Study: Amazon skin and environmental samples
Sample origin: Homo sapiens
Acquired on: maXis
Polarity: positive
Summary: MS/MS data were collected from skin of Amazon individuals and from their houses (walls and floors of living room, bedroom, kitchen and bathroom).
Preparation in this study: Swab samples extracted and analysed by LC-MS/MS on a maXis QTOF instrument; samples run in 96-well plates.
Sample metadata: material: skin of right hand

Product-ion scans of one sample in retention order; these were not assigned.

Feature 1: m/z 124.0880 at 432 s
124.0877/100,97.0609/10,106.0806/9,107.0657/7

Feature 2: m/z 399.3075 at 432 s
399.3072/100,397.3505/29,311.2874/25,356.2295/24,391.7193/21,107.0821/19,202.0573/19,135.1215/19,305.1893/18,383.3312/18

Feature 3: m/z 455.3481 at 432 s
355.2498/100,149.1350/90,453.3392/88,439.3356/87,161.1344/80,453.2976/80,207.1744/78,173.1322/73,437.3049/67,189.1586/64

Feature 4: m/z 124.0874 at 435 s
124.0886/100,87.0026/10,107.0842/7

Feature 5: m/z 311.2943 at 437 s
293.2808/100,95.0862/86,195.1776/84,165.1258/77,125.0974/71,141.1295/71,153.1306/69,311.2973/65,109.1043/62,184.1012/57

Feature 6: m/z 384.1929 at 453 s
384.1917/100,382.4423/76,109.1056/22,97.1040/20,120.0640/19,113.0973/18,135.1140/18,382.2413/17,114.0931/16,296.1942/16

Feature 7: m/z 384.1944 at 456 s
382.4388/100,366.3021/66,384.1949/38,107.0883/24,357.3522/23,79.0527/19,306.2097/19,187.1112/19,100.0488/19,271.3317/18

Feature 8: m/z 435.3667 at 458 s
133.0863/100,89.0604/87,435.3728/84,239.1465/71,163.1418/67,285.2796/67,247.1713/64,432.7562/62,169.1229/62,433.2587/61

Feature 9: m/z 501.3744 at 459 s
501.3712/100,283.2660/18,499.3660/17,268.1590/15,485.3416/14,499.2826/10,368.1962/10,219.1856/9,399.3020/9,155.1002/9

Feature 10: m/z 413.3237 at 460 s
413.3238/100,411.3608/11,395.3636/10,173.1034/9,143.1073/7,379.3188/7,159.1220/7,235.2116/7,393.3145/7,275.2755/7

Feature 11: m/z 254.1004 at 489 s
254.1022/100,172.0981/96,173.1001/25,194.0822/25,186.1136/16,133.0832/11,88.0516/10,198.1065/10,85.0995/10,95.0823/9

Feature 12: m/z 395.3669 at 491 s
395.3635/100,105.0757/45,185.1322/27,213.1618/27,123.1190/27,159.1178/26,215.1761/26,109.1057/24,379.3020/24,311.1837/21

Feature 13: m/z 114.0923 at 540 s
114.0919/100,96.0823/5

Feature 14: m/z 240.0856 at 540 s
172.0959/100,240.0857/76,158.0817/29,111.0832/28,200.0899/25,221.0974/24,161.0388/22,184.0881/22,123.0802/21,224.1645/20

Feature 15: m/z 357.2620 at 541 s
357.2637/100,355.2834/49,165.0954/15,355.3846/14,153.0843/13,355.1589/12,312.8449/12,128.0835/12,208.1416/11,355.2220/11

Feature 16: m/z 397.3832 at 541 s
397.3827/100,161.1361/97,254.0983/82,243.2152/65,335.7354/51,349.2183/51,275.2843/49,265.0424/48,285.2499/46,172.0981/45

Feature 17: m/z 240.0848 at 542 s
172.0997/100,240.0843/85,87.0447/39,97.1041/25,110.1036/23,163.0760/22,158.0823/22,106.9527/21,173.1114/21,186.2195/21

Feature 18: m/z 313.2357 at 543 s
313.2357/100,251.1442/10,124.0907/10,278.1960/9,221.1918/8,311.2418/8,254.1003/8,172.0981/7,311.3101/7,170.1269/7

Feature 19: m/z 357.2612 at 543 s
357.2622/100,355.2852/33,338.3484/11,355.1501/10,324.8139/10,271.1879/10,315.1874/10,287.2207/9,310.3252/8,195.1018/8

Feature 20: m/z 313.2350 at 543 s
313.2338/100,125.1375/16,119.0814/14,295.2029/13,254.0993/12,81.0680/12,256.1179/12,148.1293/11,149.1351/11,227.1446/11

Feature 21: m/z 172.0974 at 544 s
172.1005/100,87.0476/44,114.0953/44,153.9660/39,113.0698/34,139.0379/30,92.1061/18,87.9808/15,111.0936/9

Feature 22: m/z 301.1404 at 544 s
301.1431/100,219.9871/37,238.0005/25,97.0668/24,220.9937/22,101.0715/21,216.9254/21,299.1864/21,221.9849/20,241.1041/19

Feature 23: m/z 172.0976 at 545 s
172.1004/100,114.0740/27,99.0887/26,88.0479/22,89.0374/22,155.1028/20,87.0442/20,90.9781/20,170.1008/16,128.9646/15

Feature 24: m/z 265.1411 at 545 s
265.1413/100,249.1538/25,172.1039/19,212.8861/19,148.0857/18,193.1379/17,238.1354/17,207.1445/14,98.9881/14,222.0974/14

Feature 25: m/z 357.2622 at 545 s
357.2609/100,355.2809/46,254.1047/9,249.0753/8,231.0623/8,238.1293/8,355.1910/7,260.0781/7,291.2200/7,355.3709/7

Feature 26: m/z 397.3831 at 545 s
397.3805/100,151.1496/27,379.3051/26,161.1317/26,144.1066/24,107.0883/22,147.1195/22,231.2104/20,172.1014/19,83.0869/19

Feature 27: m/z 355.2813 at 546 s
355.2838/100,218.9286/10,353.2080/10,199.0534/10,310.0833/9,353.1803/9,271.1582/8,103.0800/8,167.0808/8,122.1049/8

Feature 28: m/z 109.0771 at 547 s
109.0774/100,109.0495/17,108.5167/16,108.0801/13

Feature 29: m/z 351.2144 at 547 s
351.2119/100,349.1942/32,335.2787/17,333.2001/13,321.3190/10,127.1424/9,111.1144/8,265.0905/8,349.2550/8,129.0933/8

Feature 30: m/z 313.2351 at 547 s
313.2368/100,268.1223/10,254.1052/10,277.1787/10,177.0913/10,284.1593/9,141.9905/9,181.1862/9,184.8924/8,97.0648/8

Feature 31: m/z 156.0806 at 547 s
156.0813/100,95.0618/23,128.0654/19,95.0851/15,133.9699/7,112.0742/4

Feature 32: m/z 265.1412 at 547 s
265.1407/100,249.1454/12,178.1140/12,262.8651/12,197.8156/11,165.1142/10,263.1295/9,155.1077/9,166.1186/9,180.1175/9

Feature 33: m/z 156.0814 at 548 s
156.0810/100,90.9762/26,140.1041/15

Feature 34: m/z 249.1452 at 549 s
249.1469/100,172.0927/57,168.1025/41,87.0453/37,177.1363/34,108.0429/34,165.1157/33,207.0672/33,189.0897/31,80.9481/27

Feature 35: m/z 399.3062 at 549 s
399.3059/100,397.3823/45,254.1086/41,109.1014/25,220.0725/22,158.9791/22,397.4215/19,201.1766/19,165.1642/18,133.0855/18

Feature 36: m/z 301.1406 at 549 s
301.1441/100,161.1370/44,160.9200/43,218.1157/41,228.9608/40,158.0755/39,228.0682/34,159.0994/31,177.0199/31,162.9083/30

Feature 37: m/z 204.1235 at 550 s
204.1250/100,87.0446/53,130.0860/53,101.0598/45,144.1066/45,135.9863/44,145.1107/41,165.0876/35,123.0822/31,163.0987/31

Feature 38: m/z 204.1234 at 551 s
204.1263/100,130.0882/48,187.0994/41,87.0474/31,120.0836/28,101.0627/23,162.1025/22,162.1354/22,144.1066/22,166.1084/21

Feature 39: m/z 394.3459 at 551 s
394.3458/100,85.1032/15,195.1295/14,133.0917/12,203.0675/11,379.2988/11,221.2331/10,376.1198/10,323.2598/10,379.3194/10

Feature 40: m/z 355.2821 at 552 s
355.2794/100,353.3540/10,255.1653/9,284.1292/9,353.2081/9,254.0975/8,316.0844/8,339.2923/8,172.0996/7,97.1001/7

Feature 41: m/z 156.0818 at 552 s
156.0804/100,97.0805/26,138.0550/26

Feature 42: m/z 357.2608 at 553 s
357.2637/100,355.2823/57,353.2529/10,213.0747/9,273.1391/8,172.0979/7,298.1201/7,284.1728/7,164.1107/7,255.1262/7

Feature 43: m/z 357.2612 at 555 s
357.2630/100,355.2814/46,300.1075/11,331.1429/9,143.1108/8,226.9948/8,190.9093/8,267.0005/8,125.0796/8,222.1448/8

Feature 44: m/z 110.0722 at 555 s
110.0723/100,100.0130/21

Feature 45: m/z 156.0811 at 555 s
156.0808/100,115.9630/18,139.0753/16,99.0966/15

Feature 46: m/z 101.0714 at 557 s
101.0705/100,82.9402/3

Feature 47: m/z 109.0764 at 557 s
109.0777/100,92.0507/12,82.0663/8

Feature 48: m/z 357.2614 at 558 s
357.2625/100,355.2829/29,296.1397/10,111.0810/9,162.9948/9,186.1165/9,90.9782/8,198.1850/8,355.1538/8,184.8926/7

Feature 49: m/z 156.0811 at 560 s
156.0817/100,111.0978/19,133.9701/16,97.0845/15,115.9652/14

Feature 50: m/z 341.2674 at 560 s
341.2675/100,301.1393/29,153.1285/23,267.2151/23,80.9500/20,175.0761/17,130.0892/17,216.9196/17,195.1129/16,283.1518/16

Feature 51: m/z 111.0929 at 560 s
111.0924/100,93.0452/12

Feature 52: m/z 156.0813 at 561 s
156.0808/100,156.1365/23,156.1201/15,155.1199/12

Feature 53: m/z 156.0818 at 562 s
156.0829/100,115.9693/18,97.0667/15

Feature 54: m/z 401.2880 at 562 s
401.2862/100,399.3057/56,399.2616/9,355.2095/9,124.0921/8,253.2844/8,361.0672/8,135.0027/8,235.0225/7,301.1344/7

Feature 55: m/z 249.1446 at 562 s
190.0872/100,189.1415/89,164.1183/82,232.1669/79,181.0936/76,231.1104/72,165.9315/67,90.9762/66,162.9082/66,125.0907/64

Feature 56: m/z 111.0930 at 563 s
111.0930/100,91.0085/13,98.0071/13,100.9556/10,97.0100/6

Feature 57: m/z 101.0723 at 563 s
101.0710/100,82.9420/31

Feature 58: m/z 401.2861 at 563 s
401.2878/100,399.3112/79,265.1457/21,158.1180/19,284.2734/19,190.9104/15,194.0839/12,267.1500/12,308.9363/12,185.1142/12

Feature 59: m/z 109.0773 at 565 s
109.0760/100,107.0760/22,93.0452/15

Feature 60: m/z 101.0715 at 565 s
101.0710/100,88.9999/26,99.5305/19

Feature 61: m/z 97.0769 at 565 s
97.0779/100

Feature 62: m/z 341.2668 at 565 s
341.2662/100,301.1431/36,172.1006/19,217.0728/19,181.1328/18,204.0858/18,258.1422/18,339.3495/17,281.1681/17,282.0788/16

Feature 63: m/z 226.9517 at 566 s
90.9775/100,209.1552/40,158.9648/33,153.0939/27,151.1177/26,184.9847/25,123.0821/23,83.0543/22,119.0878/22,127.1099/20

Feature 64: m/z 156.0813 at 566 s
156.0811/100,98.0997/17,86.0613/10,114.0654/9

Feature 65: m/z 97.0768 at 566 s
97.0769/100

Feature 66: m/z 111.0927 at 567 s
111.0928/100,92.0031/10,93.0433/9,88.0069/6

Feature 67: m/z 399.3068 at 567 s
399.3065/100,254.0969/25,228.1344/13,301.1658/12,203.0619/12,329.2068/12,172.1008/11,397.3312/10,352.1703/10,275.1867/10

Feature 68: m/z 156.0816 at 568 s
156.0824/100,85.0794/18,116.0658/12,113.1079/12

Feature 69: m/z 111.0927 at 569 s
111.0927/100,110.0737/38,111.0576/19,110.9093/8

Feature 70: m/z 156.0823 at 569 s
156.0814/100,98.1018/14,113.1185/14,109.1016/10

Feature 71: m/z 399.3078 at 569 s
399.3085/100,254.1011/16,268.1161/13,397.7153/12,271.1553/11,270.0630/11,90.9801/10,159.0745/10,172.0950/10,256.1690/10

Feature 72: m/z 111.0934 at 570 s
111.0934/100,100.0151/36,88.0078/17,97.0101/12,103.0457/11,93.0894/3

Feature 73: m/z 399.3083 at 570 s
399.3075/100,379.3129/13,254.0970/12,284.2668/12,397.3007/11,258.9478/10,265.1458/9,254.1185/9,173.1036/9,95.0871/7

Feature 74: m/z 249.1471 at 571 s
249.1460/100,125.0975/25,127.0775/24,192.0620/24,170.0932/23,179.0998/22,162.9998/22,204.1029/21,167.1092/19,109.0787/18

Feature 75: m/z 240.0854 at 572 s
172.0987/100,173.0986/53,158.0802/45,87.0472/40,240.0884/38,222.1894/23,186.2261/22,185.1279/21,181.0660/20,198.1039/17

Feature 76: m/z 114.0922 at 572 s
114.0929/100,96.0822/6,101.8766/2

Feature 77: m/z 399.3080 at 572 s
399.3078/100,254.1016/25,397.3243/17,397.2897/15,132.0579/14,228.9700/13,275.1142/13,194.0896/13,397.4140/12,172.0903/12

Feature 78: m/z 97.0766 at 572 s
97.0776/100,96.0452/39,97.1629/11,96.7557/7

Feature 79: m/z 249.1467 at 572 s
249.1464/100,124.0909/24,165.1184/22,188.0852/22,178.0983/18,164.1364/17,218.1600/17,101.0596/15,181.0928/15,161.1220/15

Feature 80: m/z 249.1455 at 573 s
249.1452/100,124.0922/22,160.0814/22,148.9870/19,150.1102/17,140.0829/16,231.1257/16,100.0488/15,190.1382/15,159.1045/15

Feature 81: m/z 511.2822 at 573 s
508.5807/100,267.1574/72,142.9385/60,511.2779/49,509.5820/48,268.1122/33,469.3728/27,268.1364/24,293.1502/22,270.3259/21

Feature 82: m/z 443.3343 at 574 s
443.3341/100,213.1095/13,107.9645/13,202.1111/13,375.2605/12,249.2605/12,218.9239/12,190.1026/12,304.9518/12,216.9166/11

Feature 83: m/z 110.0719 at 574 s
110.0726/100,99.0154/24,78.9996/19

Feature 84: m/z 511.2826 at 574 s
142.9396/100,267.1537/78,508.5818/63,511.2881/53,160.9527/52,509.5877/27,268.1567/24,392.2859/20,279.1598/20,410.3978/20

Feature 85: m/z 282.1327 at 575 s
282.1341/100,186.1104/65,258.0014/26,172.0926/25,200.1189/25,222.1387/24,240.0842/24,183.1009/24,201.1342/22,238.1291/22

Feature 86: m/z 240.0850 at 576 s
240.0855/100,172.0994/58,194.0810/33,158.0835/20,197.0724/18,160.0964/17,200.1374/16,200.8636/16,142.1563/15,149.0986/13

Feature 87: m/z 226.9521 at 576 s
90.9776/100,158.9628/71,211.1261/28,199.1038/27,185.0961/27,173.1426/27,129.1045/23,225.2249/23,210.0990/21,159.0899/20

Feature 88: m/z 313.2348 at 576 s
313.2355/100,254.1039/33,279.2278/16,99.0491/12,177.0939/12,124.0877/11,141.0893/10,199.0982/10,273.1299/10,256.1145/10

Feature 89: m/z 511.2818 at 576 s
142.9393/100,509.5836/57,508.5838/45,267.1598/31,298.3465/27,511.2816/22,271.3218/19,227.1863/18,258.1132/18,255.1101/17

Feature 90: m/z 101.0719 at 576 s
101.0703/100,101.1073/40,101.1454/14

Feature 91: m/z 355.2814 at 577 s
355.2820/100,353.3481/17,105.0756/14,242.8461/13,321.1944/12,216.9224/11,297.1838/10,338.1837/10,353.2581/10,226.9485/10

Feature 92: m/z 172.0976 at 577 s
172.0996/100,114.0952/62,87.0463/57,105.0410/35,104.9941/26,153.0891/8

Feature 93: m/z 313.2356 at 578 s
313.2351/100,272.1194/13,135.0051/12,267.1727/12,98.0623/11,153.0349/11,240.1460/10,203.1326/9,311.2993/9,108.9769/9

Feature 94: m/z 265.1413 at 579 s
265.1387/100,249.1469/31,220.1138/21,197.0475/16,107.9665/15,137.0933/15,207.1273/15,173.0956/14,109.0226/14,82.9475/13

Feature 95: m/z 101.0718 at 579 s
101.0717/100,100.0759/32,101.1095/21,100.5067/11

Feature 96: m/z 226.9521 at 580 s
90.9774/100,158.9650/54,127.1106/17,147.1148/17,151.1120/16,142.0023/15,209.1378/15,107.0554/15,109.0973/15,123.0778/14

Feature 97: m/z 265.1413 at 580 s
265.1425/100,83.0235/18,151.1178/16,249.1605/16,224.0600/15,183.1046/14,207.1254/14,206.1614/13,236.1761/12,179.1077/12

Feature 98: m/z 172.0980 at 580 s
172.1011/100,105.0736/37,87.0935/28,112.0826/28,87.0428/22,158.1030/21

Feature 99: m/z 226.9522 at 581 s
90.9769/100,158.9673/61,143.9562/30,126.1312/24,209.1533/18,161.9701/18,199.1571/17,211.1665/16,210.1624/15,186.0809/15

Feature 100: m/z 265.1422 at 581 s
265.1433/100,249.1491/20,239.1548/15,203.1070/12,80.9481/12,208.1269/12,124.0855/12,222.8533/12,98.9858/12,140.9075/10

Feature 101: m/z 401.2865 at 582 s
401.2870/100,399.3090/46,344.3605/17,125.0662/14,173.0798/13,223.0878/13,359.3052/11,399.3696/11,301.1396/11,208.1068/11

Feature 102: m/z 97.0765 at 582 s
97.0771/100,97.0941/14,96.0529/14,97.0413/11

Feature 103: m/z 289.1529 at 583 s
289.1541/100,220.9965/43,230.1836/41,91.9649/40,133.0924/37,162.9971/32,223.0969/32,205.1207/27,188.1232/26,287.2709/25

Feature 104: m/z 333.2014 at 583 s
333.2037/100,267.1552/32,331.1681/31,219.0503/31,318.1446/30,101.0735/29,265.1455/28,329.9175/27,235.0835/27,233.2248/24

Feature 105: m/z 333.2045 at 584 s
333.2035/100,331.1829/42,101.0718/40,85.1051/38,331.2095/35,290.1830/35,266.1470/31,289.1646/31,110.0797/31,195.1323/30

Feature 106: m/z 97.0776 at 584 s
97.0782/100,97.0394/22,97.0531/17

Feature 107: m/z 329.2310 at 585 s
329.2315/100,289.1524/32,271.0864/29,213.1009/28,189.1254/26,228.1074/26,307.1708/26,192.0730/22,143.1061/22,240.1215/20

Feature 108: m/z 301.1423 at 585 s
245.1596/100,200.0785/88,186.0892/82,149.0987/78,190.0231/77,233.1187/77,90.9820/73,288.1242/69,219.1917/67,231.0502/67

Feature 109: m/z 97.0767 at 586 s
97.0770/100,96.0588/42

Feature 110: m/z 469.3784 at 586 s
469.3786/100,467.5403/83,466.5330/76,467.4077/58,239.1251/58,287.1789/33,335.9646/32,351.1860/28,254.1020/26,245.1192/26

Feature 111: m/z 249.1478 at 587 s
249.1460/100,230.1115/34,80.9524/29,124.0856/29,163.9072/29,121.0769/25,172.0928/22,90.9896/17,191.0083/16,207.1217/8

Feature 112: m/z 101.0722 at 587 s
101.0720/100,100.1145/20,100.0767/14,101.0336/6,101.1275/4

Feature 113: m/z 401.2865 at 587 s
401.2883/100,399.3048/37,208.1157/12,87.0472/11,157.1397/11,361.2415/10,135.0121/10,355.2325/10,171.0018/10,208.0813/10

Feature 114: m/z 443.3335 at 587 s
443.3347/100,223.0110/16,233.1796/15,124.0923/14,212.0894/14,300.9037/14,329.2033/14,317.0061/14,174.1566/13,254.1003/13

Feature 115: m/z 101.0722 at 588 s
101.0712/100,101.1115/21

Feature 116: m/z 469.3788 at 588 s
467.4071/100,469.3766/87,467.5378/71,466.5361/65,186.1192/24,324.2301/22,244.2858/20,401.2635/19,254.1014/19,287.1752/18

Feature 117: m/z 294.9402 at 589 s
158.9641/100,226.9519/95,90.9789/81,277.1955/37,111.0433/34,140.1065/33,80.9482/31,280.1524/31,242.0074/30,227.0817/29

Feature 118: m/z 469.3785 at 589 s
469.3766/100,467.5362/45,466.5315/31,254.1005/27,467.4081/25,216.9227/16,289.1783/15,336.9313/14,425.3860/13,133.0880/12
